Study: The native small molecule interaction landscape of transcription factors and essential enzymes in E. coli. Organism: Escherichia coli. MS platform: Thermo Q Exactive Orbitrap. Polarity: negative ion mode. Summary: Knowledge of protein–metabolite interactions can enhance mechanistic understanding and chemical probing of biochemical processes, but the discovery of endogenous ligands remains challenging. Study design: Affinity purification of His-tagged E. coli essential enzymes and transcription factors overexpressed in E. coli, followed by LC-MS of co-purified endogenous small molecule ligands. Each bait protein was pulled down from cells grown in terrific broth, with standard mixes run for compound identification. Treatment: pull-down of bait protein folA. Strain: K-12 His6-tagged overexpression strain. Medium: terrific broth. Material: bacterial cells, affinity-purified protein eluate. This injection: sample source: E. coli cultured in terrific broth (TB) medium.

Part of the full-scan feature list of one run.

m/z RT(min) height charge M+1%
185.111 6.91 2.6e4 - -
445.235 6.93 6.5e4 - -
549.283 6.93 5.4e4 - -
244.997 6.93 3.8e4 - -
256.819 6.93 3.1e4 - -
314.938 6.95 1.3e5 - -
212.165 6.95 4.6e4 - -
205.071 6.95 4.5e4 - -
166.992 6.95 3.7e4 - -
209.081 6.95 3.0e4 - -
110.023 6.95 2.7e4 - -
301.092 6.95 2.6e4 - -
316.935 6.97 1.2e5 - -
367.285 6.97 6.1e4 - -
225.185 6.97 6.1e4 - -
619.197 6.97 5.8e4 - -
593.309 6.97 4.6e4 - -
143.914 6.97 4.5e4 - -
293.124 6.97 3.4e4 - -
317.036 6.97 3.2e4 - -
385.295 6.99 4.5e4 - -
431.230 6.99 3.2e4 - -
387.166 6.99 2.9e4 - -
283.227 6.99 2.5e4 - -
261.222 6.99 2.4e4 - -
489.261 7.01 1.6e5 - -
355.285 7.01 1.4e5 - -
281.143 7.01 1.1e5 - -
277.180 7.01 1.1e5 - -
441.321 7.01 5.2e4 - -
230.945 7.01 3.5e4 - -
637.335 7.01 3.5e4 - -
249.149 7.03 4.8e4 - -
136.039 7.03 3.8e4 - -
295.227 7.03 3.6e4 - -
533.288 7.05 1.6e5 - -
343.158 7.05 4.1e4 - -
182.081 7.05 4.0e4 - -
243.196 7.05 3.7e4 - -
235.133 7.05 2.9e4 - -
214.071 7.05 2.7e4 - -
163.075 7.07 1.3e5 - -
425.327 7.07 5.7e4 - -
205.126 7.07 5.5e4 - -
170.117 7.07 3.2e4 - -
369.191 7.07 3.0e4 - -
577.314 7.09 1.6e5 - -
339.290 7.09 1.3e5 - -
461.230 7.09 8.1e4 - -
151.057 7.09 6.9e4 - -
121.039 7.09 4.0e4 - -
369.300 7.11 7.4e4 - -
283.137 7.11 6.2e4 - -
239.201 7.11 4.7e4 - -
389.181 7.11 3.2e4 - -
391.197 7.11 2.9e4 - -
621.340 7.13 1.3e5 - -
279.127 7.13 7.7e4 - -
371.316 7.13 6.4e4 - -
234.157 7.13 4.6e4 - -
297.046 7.13 3.6e4 - -
827.456 7.15 1.9e5 - -
341.280 7.15 1.9e5 - -
665.367 7.15 1.1e5 - -
321.207 7.15 8.2e4 - -
343.230 7.15 7.2e4 - -
544.965 7.15 6.4e4 - -
199.115 7.15 6.3e4 - -
298.246 7.15 5.5e4 - -
303.018 7.15 5.5e4 - -
216.087 7.15 4.4e4 - -
132.922 7.15 4.2e4 - -
125.096 7.15 4.0e4 - -
268.924 7.15 3.6e4 - -
261.098 7.15 3.6e4 - -
341.196 7.15 3.5e4 - -
158.045 7.15 3.3e4 - -
403.197 7.15 3.1e4 - -
211.060 7.15 2.7e4 - -
505.256 7.17 1.6e5 - -
871.481 7.17 9.6e4 - -
623.320 7.17 9.4e4 - -
187.115 7.17 4.1e4 - -
307.140 7.17 3.9e4 - -
196.097 7.17 3.8e4 - -
149.951 7.17 3.5e4 - -
709.393 7.19 8.3e4 - -
468.281 7.19 6.0e4 - -
317.070 7.19 4.4e4 - -
174.048 7.19 4.0e4 - -
156.011 7.19 4.0e4 - -
172.060 7.19 3.9e4 - -
385.223 7.19 3.5e4 - -
158.081 7.19 3.2e4 - -
475.245 7.21 5.6e4 - -
357.174 7.21 5.0e4 - -
189.076 7.21 4.4e4 - -
165.054 7.21 3.9e4 - -
245.030 7.23 9.4e4 - -
667.346 7.23 9.3e4 - -
445.258 7.25 1.5e5 - -
657.210 7.25 1.2e5 - -
405.065 7.25 8.0e4 - -
175.115 7.25 7.6e4 - -
163.039 7.25 5.0e4 - -
259.819 7.25 4.8e4 - -
227.004 7.25 3.3e4 - -
305.140 7.27 1.8e5 - -
439.112 7.27 1.5e5 - -
466.247 7.27 1.4e5 - -
452.232 7.27 1.3e5 - -
173.099 7.27 1.2e5 - -
711.371 7.27 1.2e5 - -
349.130 7.27 1.2e5 - -
519.272 7.27 1.1e5 - -
363.078 7.27 8.9e4 - -
500.199 7.27 8.5e4 - -
219.142 7.27 6.5e4 - -
300.152 7.27 4.0e4 - -
399.202 7.27 3.1e4 - -
110.023 7.27 2.7e4 - -
593.309 7.29 1.5e5 - -
701.414 7.29 6.6e4 - -
637.335 7.31 1.7e5 - -
563.298 7.31 1.4e5 - -
316.779 7.31 5.8e4 - -
319.140 7.31 4.0e4 - -
256.819 7.31 3.5e4 - -
397.331 7.33 1.6e5 - -
585.015 7.33 1.5e5 - -
681.362 7.33 1.2e5 - -
696.381 7.33 4.5e4 - -
294.830 7.35 1.8e5 1 25
217.853 7.35 1.7e5 - -
212.834 7.35 1.6e5 - -
607.325 7.35 1.4e5 - -
132.899 7.35 1.2e5 - -
651.351 7.35 1.2e5 - -
127.896 7.35 1.1e5 - -
137.891 7.35 1.0e5 - -
192.910 7.35 8.5e4 - -
273.883 7.35 8.1e4 - -
262.818 7.35 6.4e4 - -
196.902 7.35 5.9e4 - -
149.955 7.35 5.5e4 - -
218.852 7.35 5.0e4 - -
229.965 7.35 5.0e4 - -
260.818 7.35 4.1e4 - -
325.129 7.35 3.5e4 - -
179.843 7.35 3.3e4 - -
169.848 7.37 9.7e4 - -
467.373 7.37 8.0e4 - -
725.388 7.37 6.9e4 - -
225.795 7.37 5.2e4 - -
355.176 7.37 4.8e4 - -
275.150 7.37 4.5e4 - -
401.218 7.37 3.9e4 - -
301.038 7.37 3.4e4 - -
174.954 7.37 3.2e4 - -
160.060 7.39 1.2e5 - -
411.093 7.39 9.2e4 - -
223.797 7.39 8.3e4 - -
454.050 7.39 4.8e4 - -
871.481 7.39 4.3e4 - -
182.045 7.39 3.1e4 - -
301.005 7.41 1.5e5 - -
132.866 7.41 1.0e5 - -
221.800 7.41 6.7e4 - -
243.018 7.41 6.1e4 - -
202.071 7.41 5.0e4 - -
315.058 7.41 4.9e4 - -
241.976 7.41 4.6e4 - -
325.165 7.41 4.4e4 - -
196.097 7.41 4.1e4 - -
149.951 7.41 4.0e4 - -
381.337 7.43 1.9e5 - -
629.390 7.43 1.7e5 - -
169.016 7.43 5.7e4 - -
287.150 7.43 5.3e4 - -
123.007 7.43 4.5e4 - -
138.018 7.43 4.2e4 - -
111.007 7.43 3.9e4 - -
297.098 7.43 3.8e4 - -
159.101 7.43 3.7e4 - -
673.418 7.45 1.6e5 1 46
191.107 7.45 7.3e4 - -
385.186 7.45 6.8e4 - -
284.974 7.45 5.7e4 - -
136.039 7.45 5.2e4 - -
134.864 7.45 4.8e4 - -
283.191 7.45 4.7e4 - -
181.086 7.45 4.4e4 - -
429.212 7.45 3.9e4 - -
232.924 7.45 3.5e4 - -
221.103 7.47 1.8e5 - -
149.096 7.47 1.0e5 - -
214.858 7.47 7.7e4 - -
375.024 7.47 6.8e4 - -
165.057 7.47 6.7e4 - -
177.091 7.47 5.3e4 - -
135.080 7.47 5.2e4 - -
413.218 7.47 5.0e4 - -
209.154 7.47 4.3e4 - -
169.122 7.47 4.0e4 - -
373.044 7.47 4.0e4 - -
173.117 7.47 3.7e4 - -
148.076 7.49 1.8e5 - -
511.273 7.49 1.5e5 - -
299.026 7.49 1.2e5 - -
200.173 7.49 5.6e4 - -
237.113 7.49 4.5e4 - -
193.086 7.49 4.2e4 - -
277.180 7.49 3.6e4 - -
599.326 7.51 1.5e5 - -
223.133 7.51 7.2e4 - -
189.131 7.51 5.7e4 - -
339.181 7.51 4.0e4 - -
731.477 7.53 1.6e5 1 56
399.990 7.53 1.5e5 - -
337.184 7.53 8.7e4 - -
365.175 7.53 7.4e4 - -
387.184 7.53 5.5e4 - -
285.243 7.53 4.9e4 - -
499.149 7.53 4.6e4 - -
405.213 7.53 4.6e4 - -
298.247 7.53 4.3e4 - -
136.006 7.55 1.4e5 - -
409.166 7.55 1.0e5 - -
387.239 7.55 1.0e5 - -
468.243 7.55 9.2e4 - -
708.454 7.55 9.0e4 1 47
733.453 7.55 8.2e4 - -
673.357 7.55 8.1e4 - -
311.974 7.55 5.5e4 - -
441.262 7.55 5.1e4 - -
465.101 7.55 4.8e4 - -
166.993 7.55 3.5e4 - -
397.225 7.57 1.6e5 - -
339.145 7.57 7.0e4 - -
125.096 7.57 3.8e4 - -
119.024 7.57 3.8e4 - -
297.279 7.59 8.1e4 - -
162.055 7.59 4.6e4 - -
315.181 7.59 4.4e4 - -
360.266 7.59 4.2e4 - -
459.202 7.61 1.6e5 - -
133.065 7.61 1.4e5 - -
377.182 7.61 1.0e5 - -
219.102 7.61 7.8e4 - -
164.060 7.61 5.5e4 - -
201.039 7.61 4.4e4 - -
451.378 7.63 4.4e4 - -
359.262 7.65 1.6e5 - -
557.360 7.65 8.6e4 - -
189.076 7.65 5.5e4 - -
423.260 7.65 4.3e4 - -
397.186 7.65 4.1e4 - -
136.039 7.65 3.6e4 - -
111.019 7.65 3.4e4 - -
596.334 7.67 1.2e5 - -
470.261 7.67 9.2e4 1 50
215.128 7.67 5.9e4 - -
399.202 7.67 4.9e4 - -
297.170 7.67 3.9e4 - -
391.250 7.67 3.8e4 - -
431.170 7.69 1.3e5 - -
439.379 7.69 1.3e5 - -
439.125 7.69 7.8e4 - -
496.253 7.69 4.7e4 - -
311.222 7.69 4.6e4 - -
407.228 7.69 4.5e4 - -
309.170 7.69 3.8e4 - -
182.045 7.69 3.7e4 - -
437.219 7.71 1.0e5 - -
301.092 7.71 4.5e4 - -
197.117 7.71 3.7e4 - -
518.264 7.73 1.6e5 2 52
459.233 7.75 1.8e5 2 55
601.387 7.75 1.1e5 - -
509.420 7.75 5.6e4 - -
540.277 7.77 1.7e5 2 63
963.499 7.77 1.4e5 - -
165.018 7.77 1.2e5 - -
1081.562 7.77 9.1e4 - -
219.087 7.77 6.0e4 - -
172.097 7.77 5.5e4 - -
244.119 7.77 4.5e4 - -
390.257 7.79 1.1e5 - -
1125.587 7.79 9.8e4 - -
364.270 7.79 8.6e4 - -
203.055 7.79 7.6e4 - -
1170.617 7.79 6.5e4 - -
200.055 7.79 6.1e4 - -
498.255 7.79 5.9e4 - -
293.123 7.79 4.7e4 - -
136.990 7.79 4.4e4 - -
1007.526 7.81 1.4e5 1 71
215.111 7.81 7.3e4 - -
261.098 7.81 5.8e4 - -
210.076 7.81 5.7e4 - -
1051.552 7.82 1.8e5 1 72
146.023 7.82 1.6e5 - -
353.215 7.82 1.6e5 - -
1213.640 7.82 1.4e5 - -
1257.666 7.82 1.3e5 - -
115.919 7.82 1.1e5 - -
247.173 7.82 1.1e5 - -
447.242 7.82 1.0e5 - -
122.023 7.82 9.8e4 - -
401.254 7.82 8.1e4 - -
241.038 7.82 7.5e4 - -
261.189 7.82 7.3e4 - -
369.191 7.82 7.0e4 - -
171.084 7.82 6.7e4 - -
305.124 7.82 6.7e4 - -
182.081 7.82 5.5e4 - -
245.030 7.82 5.4e4 - -
174.076 7.82 5.2e4 - -
399.238 7.82 4.9e4 - -
417.212 7.82 4.7e4 - -
257.066 7.82 4.5e4 - -
359.207 7.82 4.4e4 - -
645.413 7.84 1.7e5 1 46
1095.578 7.84 1.4e5 1 47
335.171 7.84 1.1e5 - -
345.246 7.84 9.8e4 - -
435.260 7.84 8.5e4 - -
198.076 7.84 8.5e4 - -
349.186 7.84 6.4e4 - -
202.071 7.84 5.7e4 - -
230.945 7.84 5.4e4 - -
361.186 7.84 5.0e4 - -
211.060 7.84 4.4e4 - -
242.220 7.84 4.2e4 - -
672.356 7.86 1.9e5 2 61
125.899 7.86 1.6e5 - -
166.039 7.86 1.3e5 - -
694.369 7.86 1.2e5 2 89
510.266 7.86 9.2e4 - -
1183.629 7.86 9.0e4 - -
302.985 7.86 8.1e4 - -
243.051 7.86 6.9e4 - -
1227.654 7.86 6.8e4 - -
247.082 7.86 5.8e4 - -
449.043 7.86 5.4e4 - -
216.087 7.86 4.9e4 - -
163.039 7.86 4.8e4 - -
635.338 7.88 1.9e5 2 76
314.077 7.88 1.9e5 - -
297.047 7.88 1.9e5 - -
315.075 7.88 1.5e5 - -
657.351 7.88 1.4e5 - -
689.439 7.88 1.3e5 - -
532.280 7.88 8.6e4 - -
247.009 7.88 8.4e4 - -
240.058 7.88 8.3e4 - -
224.027 7.88 7.3e4 - -
401.218 7.88 5.3e4 - -
407.229 7.88 5.0e4 - -
679.364 7.90 8.8e4 - -
576.305 7.92 7.7e4 - -
311.295 7.92 7.6e4 - -
551.176 7.92 3.6e4 - -
733.466 7.94 1.2e5 - -
111.019 7.94 4.2e4 - -
163.112 7.96 1.1e5 - -
475.178 7.96 5.2e4 - -
363.202 7.96 4.7e4 - -
777.492 8.00 8.1e4 - -
493.425 8.00 6.2e4 - -
174.954 8.00 3.7e4 - -
244.997 8.04 8.6e4 - -
171.084 8.04 4.5e4 - -
375.166 8.04 3.4e4 - -
317.037 8.06 8.4e4 - -
389.076 8.06 8.3e4 - -
232.924 8.06 8.3e4 - -
225.149 8.06 3.9e4 - -
172.141 8.06 3.6e4 - -
481.425 8.08 1.0e5 - -
264.160 8.08 6.1e4 - -
177.091 8.08 4.0e4 - -
431.228 8.10 4.7e4 - -
174.076 8.10 4.4e4 - -
309.170 8.10 4.0e4 - -
227.055 8.12 4.1e4 - -
275.113 8.14 1.0e5 - -
237.113 8.14 5.8e4 - -
201.039 8.14 5.0e4 - -
235.170 8.16 1.7e5 - -
601.386 8.16 7.9e4 - -
551.467 8.16 6.4e4 - -
274.137 8.16 4.1e4 - -
220.146 8.18 1.0e5 - -
467.231 8.18 8.0e4 - -
275.204 8.18 7.3e4 - -
369.155 8.18 5.4e4 - -
244.119 8.18 4.9e4 - -
285.207 8.18 4.4e4 - -
291.144 8.20 8.5e4 - -
